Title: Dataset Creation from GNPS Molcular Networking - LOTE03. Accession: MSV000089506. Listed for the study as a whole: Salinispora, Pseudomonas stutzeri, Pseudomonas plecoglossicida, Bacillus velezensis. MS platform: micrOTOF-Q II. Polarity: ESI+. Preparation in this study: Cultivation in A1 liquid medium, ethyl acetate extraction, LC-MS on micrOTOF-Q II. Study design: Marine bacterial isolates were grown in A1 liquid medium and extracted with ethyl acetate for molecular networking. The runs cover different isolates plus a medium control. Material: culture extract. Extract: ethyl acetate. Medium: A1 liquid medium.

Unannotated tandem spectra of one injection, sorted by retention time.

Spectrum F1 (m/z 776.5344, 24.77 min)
++++ [50-100%]: 776.5419 | ++ [5-20%]: 103.0343	355.2686	385.2086	568.3607	605.5550	741.5276	759.5043 | + [0-5%]: 113.0533	465.3355

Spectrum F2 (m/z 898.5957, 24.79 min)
++++ [50-100%]: 311.2642	360.1358	393.3054	406.2151	408.2331	423.1913	494.5112	509.2988	558.3334	645.4500

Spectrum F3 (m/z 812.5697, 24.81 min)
++++ [50-100%]: 335.2384	353.2430 | +++ [20-50%]: 336.2484	354.2446	355.2565	371.2530	742.4962	759.5261	760.5115	796.5428

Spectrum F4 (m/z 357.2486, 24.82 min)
++++ [50-100%]: 297.2103	300.1950	337.3163	339.2707 | +++ [20-50%]: 114.1073	115.0611	259.0682	280.2275	299.1973	340.3007

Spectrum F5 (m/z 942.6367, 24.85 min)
++++ [50-100%]: 307.1887	392.2242	496.3501	722.8302	927.5866	928.6157 | +++ [20-50%]: 318.1146	361.2330	908.6934	910.5262

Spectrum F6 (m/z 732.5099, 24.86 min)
++++ [50-100%]: 732.5101 | ++ [5-20%]: 103.0341	715.4753	716.4615	730.5186 | + [0-5%]: 323.1660	353.2482	355.2574	371.2474	547.3170

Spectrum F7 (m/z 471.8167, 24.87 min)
++++ [50-100%]: 105.0625	319.2347	330.1320	344.2330	371.1971	435.3150	454.2831 | +++ [20-50%]: 320.1660	339.1867	355.1255

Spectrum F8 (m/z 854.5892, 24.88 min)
++++ [50-100%]: 405.1341	507.2860	527.2526	528.3125	662.3553	838.5974	839.5355	854.6000 | +++ [20-50%]: 405.2279	462.2925

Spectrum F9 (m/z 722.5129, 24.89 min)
++++ [50-100%]: 705.4626	720.4855 | +++ [20-50%]: 301.1340	335.2593	395.2562	706.4719 | ++ [5-20%]: 297.1653	309.1815	394.2664	719.4983

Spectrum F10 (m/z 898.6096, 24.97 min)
++++ [50-100%]: 325.1137	882.5604	883.5823 | +++ [20-50%]: 321.1298	352.2194	393.2465	508.9211	531.3615	532.3513	704.5715

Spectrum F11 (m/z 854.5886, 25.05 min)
++++ [50-100%]: 838.5432	854.5796 | +++ [20-50%]: 291.2372	292.2324	531.3597 | ++ [5-20%]: 117.0611	121.0574	442.2485	837.5983	839.5649

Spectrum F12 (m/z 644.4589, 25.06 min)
++++ [50-100%]: 644.4553 | +++ [20-50%]: 627.4240 | ++ [5-20%]: 103.0357	287.2553	337.2504	367.1964	455.3582	473.3619	474.3438	628.4258

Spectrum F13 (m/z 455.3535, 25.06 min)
++++ [50-100%]: 358.2791	455.3558 | +++ [20-50%]: 109.0924	337.2644	357.2592	453.2603 | ++ [5-20%]: 96.0766	105.0692	285.1917	323.2576

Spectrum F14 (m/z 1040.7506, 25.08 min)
++++ [50-100%]: 531.3654	532.3674 | ++ [5-20%]: 533.3605	534.2798 | + [0-5%]: 535.2670

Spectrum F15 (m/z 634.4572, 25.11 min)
++++ [50-100%]: 617.4185	634.4487 | +++ [20-50%]: 291.2216	618.4158 | ++ [5-20%]: 308.2728	353.2763	443.3162	491.2827	619.4502	632.3255

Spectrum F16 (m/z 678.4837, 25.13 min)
++++ [50-100%]: 678.4756 | +++ [20-50%]: 661.4461 | ++ [5-20%]: 291.2356	335.2548	353.2514	371.2485	535.3200	535.4689	536.4593	662.4529

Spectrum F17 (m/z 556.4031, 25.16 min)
++++ [50-100%]: 371.2515 | +++ [20-50%]: 103.0374	353.2433	372.2613	539.3832	556.3972 | ++ [5-20%]: 287.2639	335.2309	354.2491	385.2113

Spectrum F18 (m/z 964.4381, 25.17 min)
++++ [50-100%]: 345.1436	964.4263 | +++ [20-50%]: 155.0670	459.2797	460.2473	463.2101	499.2220	524.3841	563.5425	604.2467

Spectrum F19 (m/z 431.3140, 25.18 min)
++++ [50-100%]: 355.2628 | +++ [20-50%]: 356.2621	358.2137	412.3026	414.2997	415.2794	429.3051 | ++ [5-20%]: 353.2249	357.2639	365.2056

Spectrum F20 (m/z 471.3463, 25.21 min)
++++ [50-100%]: 471.3400 | +++ [20-50%]: 335.2296	353.2501 | ++ [5-20%]: 317.2144	336.2357	354.2439	355.2525	397.2650	453.3266	455.3364

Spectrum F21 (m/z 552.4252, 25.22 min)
++++ [50-100%]: 552.4255 | +++ [20-50%]: 371.2494 | ++ [5-20%]: 105.0608	335.2351	353.2512	471.3383 | + [0-5%]: 103.0366	284.1567	472.3450	537.3353

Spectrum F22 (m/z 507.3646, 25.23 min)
++++ [50-100%]: 471.3446 | +++ [20-50%]: 335.2348	353.2451	472.3472 | ++ [5-20%]: 317.2264	336.2400	354.2513	397.2696	453.3340	473.3516

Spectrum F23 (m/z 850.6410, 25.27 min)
++++ [50-100%]: 344.2776	345.2804 | ++ [5-20%]: 326.2665	327.2711	346.2847	371.2576	372.2633	472.3519	508.3653 | + [0-5%]: 507.3690

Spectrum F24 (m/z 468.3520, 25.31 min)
++++ [50-100%]: 103.0340	297.1521	451.3299 | +++ [20-50%]: 287.2574	405.3110 | ++ [5-20%]: 147.1048	293.2153	335.2172	452.3359	453.3221

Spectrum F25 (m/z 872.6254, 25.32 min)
++++ [50-100%]: 529.3507	530.3566 | +++ [20-50%]: 366.2593	367.2653	531.3582 | ++ [5-20%]: 325.1360	368.2729	532.3423

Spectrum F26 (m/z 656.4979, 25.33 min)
++++ [50-100%]: 656.4917 | +++ [20-50%]: 331.2408	639.4791 | ++ [5-20%]: 115.0728	117.0907	309.2261	332.2461	344.2682	640.4805	641.4651

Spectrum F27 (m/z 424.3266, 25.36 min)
++++ [50-100%]: 103.0473	371.2794 | +++ [20-50%]: 372.2909	407.3037 | ++ [5-20%]: 287.2631	305.2620	349.2816	355.2680	361.2928	408.2936

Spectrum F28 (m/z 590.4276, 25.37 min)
++++ [50-100%]: 573.3956	574.4031	590.4196 | +++ [20-50%]: 291.2321	447.2557 | ++ [5-20%]: 91.0506	105.0700	335.2594	353.2425	529.3772

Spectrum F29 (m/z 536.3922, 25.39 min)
++++ [50-100%]: 355.2636 | +++ [20-50%]: 356.2678	373.2722 | + [0-5%]: 337.2494

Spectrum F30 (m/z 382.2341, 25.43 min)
++++ [50-100%]: 103.0420	317.2626	336.3202	363.2936 | +++ [20-50%]: 324.0855	350.2008	364.3139	380.3067 | ++ [5-20%]: 347.2981	351.1631

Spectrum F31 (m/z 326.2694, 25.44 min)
++++ [50-100%]: 326.2655 | +++ [20-50%]: 95.0779	277.2098	295.2222 | ++ [5-20%]: 97.0564	105.0648	109.1022	121.0990	268.1903	296.2234

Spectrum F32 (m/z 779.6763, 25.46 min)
++++ [50-100%]: 671.6103	672.6175 | +++ [20-50%]: 95.0756	109.0966	117.0497	653.6121	673.6202	689.6143 | ++ [5-20%]: 121.0956	654.6092

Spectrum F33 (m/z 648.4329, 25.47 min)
++++ [50-100%]: 648.4295 | +++ [20-50%]: 631.3975 | ++ [5-20%]: 103.0359	291.2310	323.1673	335.2544	505.2673	632.3881	633.3845 | + [0-5%]: 373.2252

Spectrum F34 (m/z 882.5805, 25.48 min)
++++ [50-100%]: 541.3492 | +++ [20-50%]: 344.2859	366.2606	413.2688	542.3691 | ++ [5-20%]: 106.0837	275.2560	317.1293	345.2932	405.1850

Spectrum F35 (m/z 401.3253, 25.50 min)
++++ [50-100%]: 277.2199	295.2245 | +++ [20-50%]: 365.3079	399.2732 | ++ [5-20%]: 95.0806	113.0898	278.2204	311.2973	347.2954	366.3026

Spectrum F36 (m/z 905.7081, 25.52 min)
++++ [50-100%]: 408.2953	563.4719	565.2437	797.6751	798.6439	799.6331	800.6376	890.6707 | +++ [20-50%]: 344.2870	381.3410

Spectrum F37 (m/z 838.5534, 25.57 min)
++++ [50-100%]: 838.5480 | ++ [5-20%]: 277.2211	355.2483	409.2047	423.2912	433.2089	439.2789	441.2437	807.6144	825.6619

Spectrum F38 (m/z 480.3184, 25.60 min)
++++ [50-100%]: 427.3179	444.2894	462.2983 | +++ [20-50%]: 428.3196	480.3117 | ++ [5-20%]: 335.2364	353.2419	409.3063	445.2940	463.3093

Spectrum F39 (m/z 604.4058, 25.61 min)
++++ [50-100%]: 604.4019 | +++ [20-50%]: 103.0327	291.2321	335.2574	461.2353	587.3749 | ++ [5-20%]: 292.2269	329.1979	462.2395	588.3868

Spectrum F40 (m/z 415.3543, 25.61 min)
++++ [50-100%]: 277.2159	295.2248	365.3070 | +++ [20-50%]: 271.1512	397.3470 | ++ [5-20%]: 91.0432	95.0782	273.2159	347.2993	398.3008

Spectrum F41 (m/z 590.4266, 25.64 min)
++++ [50-100%]: 573.3951	590.4257 | +++ [20-50%]: 291.2298	447.2588	574.4027 | ++ [5-20%]: 292.2341	335.2570	448.2619	575.4000 | + [0-5%]: 133.0836

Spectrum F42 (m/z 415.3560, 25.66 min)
++++ [50-100%]: 295.2265	365.3015 | +++ [20-50%]: 277.2175 | ++ [5-20%]: 91.0494	105.0669	121.0902	271.1514	397.3383 | + [0-5%]: 281.2044	398.3022

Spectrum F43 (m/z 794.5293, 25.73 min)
++++ [50-100%]: 794.5227 | +++ [20-50%]: 371.2571 | ++ [5-20%]: 353.2495	355.2578	389.2296	390.2208	605.5510	606.5460	761.5396	779.5536

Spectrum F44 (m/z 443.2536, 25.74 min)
++++ [50-100%]: 443.2537 | ++ [5-20%]: 259.0724	277.0923	305.2250	321.1947	441.2988 | + [0-5%]: 295.1261	335.2039	365.1455	407.2734

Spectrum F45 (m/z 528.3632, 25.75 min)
++++ [50-100%]: 475.3211 | +++ [20-50%]: 105.0666	476.3230 | ++ [5-20%]: 106.0702	108.0384	335.2341	353.2432	457.3037	477.3313	528.3572

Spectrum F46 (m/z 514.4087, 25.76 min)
++++ [50-100%]: 514.4092 | ++ [5-20%]: 496.3962 | + [0-5%]: 103.0357	110.0548	291.2302	373.1807	497.4015	498.4064	499.3130	512.2673

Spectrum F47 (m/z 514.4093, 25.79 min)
++++ [50-100%]: 514.4088 | ++ [5-20%]: 496.3955 | + [0-5%]: 107.0762	291.2345	355.2602	373.1834	427.2815	497.3982	498.3861	499.3297

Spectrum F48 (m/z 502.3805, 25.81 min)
++++ [50-100%]: 359.2033	485.3455 | +++ [20-50%]: 291.2308 | ++ [5-20%]: 105.0634	121.0627	292.2327	315.1770	335.2516	360.2092	486.3460

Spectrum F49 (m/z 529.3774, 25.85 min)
++++ [50-100%]: 369.2756	370.2863 | +++ [20-50%]: 105.0670	387.2810	527.2686 | ++ [5-20%]: 107.0884	353.2303	374.2671	388.2855	475.3236

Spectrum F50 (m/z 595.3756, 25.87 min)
++++ [50-100%]: 542.3205	578.3444 | +++ [20-50%]: 560.3398	579.3469 | ++ [5-20%]: 105.0621	299.1906	518.3257	543.3246	580.3486	595.3735

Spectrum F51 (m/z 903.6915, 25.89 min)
++++ [50-100%]: 349.2681	796.6432	797.6208 | +++ [20-50%]: 263.1202	291.2332	357.2762	468.3458	798.6075	889.6445	890.6330

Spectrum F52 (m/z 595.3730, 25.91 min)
++++ [50-100%]: 542.3182	578.3486 | +++ [20-50%]: 543.3284	579.3501 | ++ [5-20%]: 518.3301	544.3449	560.3396	561.3440	580.3302	595.3700

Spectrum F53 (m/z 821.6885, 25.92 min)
++++ [50-100%]: 423.3036	714.6237 | +++ [20-50%]: 107.0798	109.0953	409.3130	713.6281	715.6259	732.6370 | ++ [5-20%]: 95.0801	341.3159

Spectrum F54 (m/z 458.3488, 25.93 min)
++++ [50-100%]: 315.1783 | +++ [20-50%]: 441.3174 | ++ [5-20%]: 291.2300	316.1832	442.3188 | + [0-5%]: 121.0647

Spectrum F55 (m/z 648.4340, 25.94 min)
++++ [50-100%]: 648.4287 | ++ [5-20%]: 117.0520 | + [0-5%]: 277.2083	321.2549	345.1806	437.3085	509.4530	519.2895	631.4073	646.3749

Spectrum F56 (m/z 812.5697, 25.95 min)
++++ [50-100%]: 355.2596	356.2674 | +++ [20-50%]: 812.5684 | ++ [5-20%]: 337.2474	357.2689	759.5151	760.5234 | + [0-5%]: 351.2320	423.3051

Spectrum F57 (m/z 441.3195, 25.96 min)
++++ [50-100%]: 396.2866 | +++ [20-50%]: 397.2915	439.2767 | ++ [5-20%]: 129.0734	291.2441	313.1120	315.2007	359.1293	394.1497	423.2851

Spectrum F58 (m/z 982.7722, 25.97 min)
++++ [50-100%]: 681.6306	682.6351 | +++ [20-50%]: 109.0962	683.6362	857.6931 | ++ [5-20%]: 110.1028	121.0983	699.6601	856.6903	875.7235

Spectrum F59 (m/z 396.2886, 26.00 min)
++++ [50-100%]: 396.2891 | +++ [20-50%]: 269.1887 | ++ [5-20%]: 117.0649 | + [0-5%]: 100.1049	129.0678	171.0804	187.1142	270.1941	314.2031	378.3226

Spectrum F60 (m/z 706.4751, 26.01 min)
++++ [50-100%]: 706.4709 | + [0-5%]: 105.0602	121.0575	277.2103	321.2435	564.5004	577.3129	689.4403	690.4191	704.4532

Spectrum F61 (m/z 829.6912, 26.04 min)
++++ [50-100%]: 829.6859 | + [0-5%]: 418.2667	436.2817	535.4252	811.6917	812.6652	813.6716	826.0204	826.1464	826.6366

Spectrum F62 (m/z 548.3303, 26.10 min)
++++ [50-100%]: 530.3276	548.3381 | +++ [20-50%]: 291.2299	403.2303	484.3213	529.3709	531.3300 | ++ [5-20%]: 335.2595	404.2345	532.3425

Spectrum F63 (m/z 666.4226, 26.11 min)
++++ [50-100%]: 523.4688 | +++ [20-50%]: 524.4702	663.4525	666.4171 | ++ [5-20%]: 107.0502	525.4794	664.4632 | + [0-5%]: 277.2185	366.2595

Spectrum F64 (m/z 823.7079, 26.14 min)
++++ [50-100%]: 715.6342	716.6373 | +++ [20-50%]: 95.0758	107.0791	109.0940	423.3083	424.3023	717.6327	733.6363	734.6533

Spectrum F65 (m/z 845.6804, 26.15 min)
++++ [50-100%]: 845.6765 | +++ [20-50%]: 121.0542	325.1380	423.1961	423.3080	573.3461	809.6572	810.6172	827.6520	828.6762

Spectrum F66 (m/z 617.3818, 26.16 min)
++++ [50-100%]: 105.0650 | ++ [5-20%]: 321.2363	327.1706	329.1855	357.2750	371.2572	391.3090	429.2353	600.4791	615.4093

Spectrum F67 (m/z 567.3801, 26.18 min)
++++ [50-100%]: 357.2776 | +++ [20-50%]: 358.2798 | ++ [5-20%]: 130.0618	532.3387 | + [0-5%]: 107.0795

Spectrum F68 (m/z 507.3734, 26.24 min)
++++ [50-100%]: 353.2468	371.2589 | +++ [20-50%]: 372.2635 | ++ [5-20%]: 307.2358	335.2351	336.2547	354.2492	373.2495	457.3250 | + [0-5%]: 385.2739

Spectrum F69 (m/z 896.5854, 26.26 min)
++++ [50-100%]: 564.5009	565.5284 | +++ [20-50%]: 270.7223	325.2517	371.2505	372.2473	373.2443	507.3759	563.5095	566.5177

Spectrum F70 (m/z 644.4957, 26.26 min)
++++ [50-100%]: 459.2762	644.4970 | +++ [20-50%]: 351.2462	460.2796 | ++ [5-20%]: 349.2289	353.2531	371.2472	471.3364	509.4661	642.3812

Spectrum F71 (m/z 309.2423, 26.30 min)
++++ [50-100%]: 277.2216 | +++ [20-50%]: 278.2244 | ++ [5-20%]: 95.0852	105.0867	114.0894	119.0837	129.0719	131.0835	259.2764	277.1147

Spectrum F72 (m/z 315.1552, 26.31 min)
++++ [50-100%]: 279.2240	315.1525 | +++ [20-50%]: 281.2189 | ++ [5-20%]: 91.0503	97.0922	271.1847	297.2543	298.2258	299.2274	313.2496

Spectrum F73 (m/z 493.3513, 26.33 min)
++++ [50-100%]: 385.2651 | +++ [20-50%]: 353.2433	367.2722	386.2781	491.2946 | ++ [5-20%]: 327.2404	335.2393	354.2592	355.2352	357.2048

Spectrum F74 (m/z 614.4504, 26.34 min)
++++ [50-100%]: 429.2314 | +++ [20-50%]: 105.0612	321.2414	430.2285	614.4546 | ++ [5-20%]: 103.0395	315.1645	361.2639	383.2342	612.3359

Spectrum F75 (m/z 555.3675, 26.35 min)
++++ [50-100%]: 353.2453	371.2472 | +++ [20-50%]: 335.2354	372.2533	515.3338	553.3225 | ++ [5-20%]: 335.3492	336.2349	354.2411	441.2876

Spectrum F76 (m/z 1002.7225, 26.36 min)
++++ [50-100%]: 385.2765	493.3558 | +++ [20-50%]: 335.2334	353.2440	367.2497	386.2779	457.3256	458.3426	494.3545	510.3858

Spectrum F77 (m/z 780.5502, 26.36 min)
++++ [50-100%]: 780.5438 | +++ [20-50%]: 763.5067 | ++ [5-20%]: 291.1642	309.1766	371.2637	372.2397	373.2594	389.2604	424.2933	764.5345

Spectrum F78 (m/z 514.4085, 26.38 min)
++++ [50-100%]: 514.4076 | ++ [5-20%]: 496.3959 | + [0-5%]: 117.0572	277.2158	321.2414	387.1993	497.4031	498.4040	499.3292

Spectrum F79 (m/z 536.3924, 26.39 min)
++++ [50-100%]: 355.2602	536.3895 | +++ [20-50%]: 449.3231 | ++ [5-20%]: 269.1903	356.2621	373.2710	433.3255	450.3262 | + [0-5%]: 107.0462	485.3578

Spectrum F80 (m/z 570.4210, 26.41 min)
++++ [50-100%]: 371.2580	385.2076 | +++ [20-50%]: 353.2462	361.2480	386.2134	519.3419	570.4206 | ++ [5-20%]: 103.0321	339.1910	514.4024

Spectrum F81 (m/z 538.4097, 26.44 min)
++++ [50-100%]: 355.2620 | +++ [20-50%]: 356.2658	536.3893 | ++ [5-20%]: 373.2741	374.2720	449.3203	538.4066 | + [0-5%]: 371.2558	433.3307	450.3344

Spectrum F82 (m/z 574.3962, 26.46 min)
++++ [50-100%]: 574.3934 | ++ [5-20%]: 105.0667	277.2151	445.2386 | + [0-5%]: 103.0487	278.2205	321.2445	446.2472	558.3738	571.3119

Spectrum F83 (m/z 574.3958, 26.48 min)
++++ [50-100%]: 574.3907 | ++ [5-20%]: 105.0647	277.2119	445.2448	557.3716 | + [0-5%]: 87.0357	121.0652	278.2140	321.2367	371.2567

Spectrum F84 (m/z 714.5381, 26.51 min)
++++ [50-100%]: 714.5357 | ++ [5-20%]: 344.2792	389.2901	441.3180	575.5003	694.6673	695.6692	697.5073	698.4930	712.6398

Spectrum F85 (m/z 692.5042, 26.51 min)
++++ [50-100%]: 366.2572	675.4616	676.4631 | +++ [20-50%]: 549.4882 | ++ [5-20%]: 305.2554	349.2722	371.2715	535.3082	550.4839	551.4926

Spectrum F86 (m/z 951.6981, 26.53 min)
++++ [50-100%]: 844.6338	845.6349 | +++ [20-50%]: 846.6459	862.6436	863.6530 | ++ [5-20%]: 109.0998	448.2617	449.2337	843.6265	864.6397

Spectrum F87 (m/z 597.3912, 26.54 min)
++++ [50-100%]: 369.2766 | +++ [20-50%]: 370.2827	387.2874 | ++ [5-20%]: 337.2503	388.2948	415.2542	597.3875 | + [0-5%]: 105.0658	371.2840

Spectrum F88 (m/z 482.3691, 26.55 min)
++++ [50-100%]: 297.1544 | +++ [20-50%]: 103.0314	279.1509 | ++ [5-20%]: 279.2415	298.1632	313.2283	361.2473	463.2974	465.3714	480.2867

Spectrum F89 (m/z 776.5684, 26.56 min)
++++ [50-100%]: 776.5604 | +++ [20-50%]: 759.5340 | ++ [5-20%]: 321.2310	353.2158	397.2482	423.3083	604.5718	605.5428	760.5352	761.4709

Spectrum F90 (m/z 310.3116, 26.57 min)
++++ [50-100%]: 277.2116 | +++ [20-50%]: 92.0503	95.0437	109.0942	119.1154	177.1105	259.1959	279.1965	294.2634 | ++ [5-20%]: 137.9302

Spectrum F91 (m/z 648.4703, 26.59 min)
++++ [50-100%]: 648.4617 | +++ [20-50%]: 631.4368 | ++ [5-20%]: 321.2381	335.2548	349.2625	491.2672	613.4272	632.4496	633.4484 | + [0-5%]: 291.2256

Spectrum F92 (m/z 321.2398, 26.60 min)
++++ [50-100%]: 291.1924 | ++ [5-20%]: 81.0265	109.0279	109.0920	153.0758	263.2093	273.1786	285.1121	305.2715	319.2125

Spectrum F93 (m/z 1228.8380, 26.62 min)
++++ [50-100%]: 371.2571 | +++ [20-50%]: 353.2473	355.2635	372.2583 | ++ [5-20%]: 335.2375	354.2528	356.2636	373.2699	1228.8448 | + [0-5%]: 415.2642

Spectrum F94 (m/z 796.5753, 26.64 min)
++++ [50-100%]: 371.2577 | +++ [20-50%]: 353.2433	355.2643	372.2649	373.2700	779.5449	780.5453 | ++ [5-20%]: 337.2418	762.5445	781.5526

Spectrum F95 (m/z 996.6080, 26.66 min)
++++ [50-100%]: 105.0677	996.6075 | +++ [20-50%]: 329.1827 | ++ [5-20%]: 106.0793	423.3045	544.3348	551.2333	600.3439	686.4634	980.5954

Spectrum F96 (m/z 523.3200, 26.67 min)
++++ [50-100%]: 523.3137 | +++ [20-50%]: 371.2512 | ++ [5-20%]: 327.1924	328.2223	335.2303	353.2414	372.2604	471.3232	509.3957	521.3474

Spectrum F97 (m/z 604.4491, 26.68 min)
++++ [50-100%]: 291.2335	587.4111	588.4146 | +++ [20-50%]: 305.2396	335.2704	447.2523	602.3858 | ++ [5-20%]: 411.3562	443.2465	569.3892

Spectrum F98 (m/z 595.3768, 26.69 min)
++++ [50-100%]: 542.3226	578.3444 | +++ [20-50%]: 543.3287	579.3508 | ++ [5-20%]: 105.0591	315.2312	369.2807	560.3327	561.3341	580.3656

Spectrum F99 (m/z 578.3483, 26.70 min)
++++ [50-100%]: 542.3281	543.3245 | +++ [20-50%]: 313.2052	576.3593	578.3446 | ++ [5-20%]: 317.2129	559.2328	559.3435	561.2891	575.3812

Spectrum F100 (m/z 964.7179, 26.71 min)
++++ [50-100%]: 566.1828	948.6167	949.6069 | +++ [20-50%]: 133.0773	291.2054	350.2576	374.2854	391.2745	457.1790	564.5429

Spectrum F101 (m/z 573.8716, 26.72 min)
++++ [50-100%]: 130.0573	571.4338 | +++ [20-50%]: 105.0635	107.0748	141.1082	283.1789	313.2698	384.3068	471.2856	507.2473

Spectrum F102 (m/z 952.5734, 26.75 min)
++++ [50-100%]: 105.0672	330.1837	478.2898 | +++ [20-50%]: 133.0858	329.1850	349.0461	371.2399	699.4373	847.6690	938.5732

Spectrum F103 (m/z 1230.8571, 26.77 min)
++++ [50-100%]: 355.2650	371.2581 | +++ [20-50%]: 353.2473	372.2671	373.2691 | ++ [5-20%]: 356.2680	1213.8365	1227.5090	1228.5176	1230.8499

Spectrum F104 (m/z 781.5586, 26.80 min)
++++ [50-100%]: 355.2632	373.2710 | +++ [20-50%]: 356.2639	374.2727 | ++ [5-20%]: 337.2393	375.2928	391.2809	763.5027	764.5177 | + [0-5%]: 455.0170

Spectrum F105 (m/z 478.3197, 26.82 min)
++++ [50-100%]: 105.0622	119.0867	326.2678	343.2071	344.2883 | +++ [20-50%]: 91.0468	355.2716	445.3206	459.3204	476.3122

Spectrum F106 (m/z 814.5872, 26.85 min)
++++ [50-100%]: 355.2615 | +++ [20-50%]: 356.2636 | ++ [5-20%]: 371.2593	372.2567	762.5391	763.5464	780.5520	781.5550	799.5680	814.5770

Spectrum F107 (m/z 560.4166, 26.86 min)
++++ [50-100%]: 291.2308	543.3813	560.4169 | +++ [20-50%]: 305.2403	403.2340	544.3817 | ++ [5-20%]: 292.2295	399.2286	525.3800	545.3861

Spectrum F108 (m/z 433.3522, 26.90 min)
++++ [50-100%]: 415.2501	431.2827 | +++ [20-50%]: 91.0474	292.1850	312.1563	341.1129	367.2239	377.1742	380.2592	384.2209

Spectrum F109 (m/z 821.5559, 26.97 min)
++++ [50-100%]: 821.5573 | +++ [20-50%]: 423.3112 | ++ [5-20%]: 129.0126	329.1643	361.2237	403.2358	413.2580	414.2657	431.2793	432.2740

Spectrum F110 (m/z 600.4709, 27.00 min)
++++ [50-100%]: 583.4404 | +++ [20-50%]: 301.2755	415.2495	584.4365 | ++ [5-20%]: 309.1824	355.2680	371.2294	373.2700	585.4520	587.4278

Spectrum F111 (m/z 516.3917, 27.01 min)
++++ [50-100%]: 291.2274	335.2587	355.2081	359.2002	499.3591 | +++ [20-50%]: 317.2376	373.2147	500.3618 | ++ [5-20%]: 305.2500	514.3846

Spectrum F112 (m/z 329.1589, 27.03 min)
++++ [50-100%]: 105.0536	117.0811	123.1245	129.0112	283.1761	289.1385	293.2429	297.1592	310.2943	311.3334

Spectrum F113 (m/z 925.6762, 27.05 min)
++++ [50-100%]: 445.3380	446.3295	464.3534 | +++ [20-50%]: 338.2572	355.2631	356.2632	373.2702	374.2739	447.3273	463.3487

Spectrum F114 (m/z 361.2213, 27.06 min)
++++ [50-100%]: 105.0345	110.0908 | +++ [20-50%]: 91.0516	103.0504	117.0624	123.1126	278.2033	304.1678	325.2154	347.0984

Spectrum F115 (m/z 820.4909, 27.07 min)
++++ [50-100%]: 358.2990 | +++ [20-50%]: 105.0637	359.2979	423.3015	425.2182 | ++ [5-20%]: 337.2643	360.3028	373.2657	403.2085	421.2996

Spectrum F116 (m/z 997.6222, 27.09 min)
++++ [50-100%]: 997.6148 | +++ [20-50%]: 277.2169 | ++ [5-20%]: 130.0677	156.0734	355.2678	376.2034	536.3818	984.5516 | + [0-5%]: 131.0654	641.3799

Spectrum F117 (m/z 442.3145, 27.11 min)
++++ [50-100%]: 355.2563 | +++ [20-50%]: 277.0891	277.2050	298.1207	299.1629	319.2509	337.2631	389.3028	440.3881	442.3111

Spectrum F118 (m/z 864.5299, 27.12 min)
++++ [50-100%]: 105.0561	358.2871	408.2280	423.3279	425.2058	465.2820	739.4512	744.4142 | +++ [20-50%]: 333.2214	467.2328
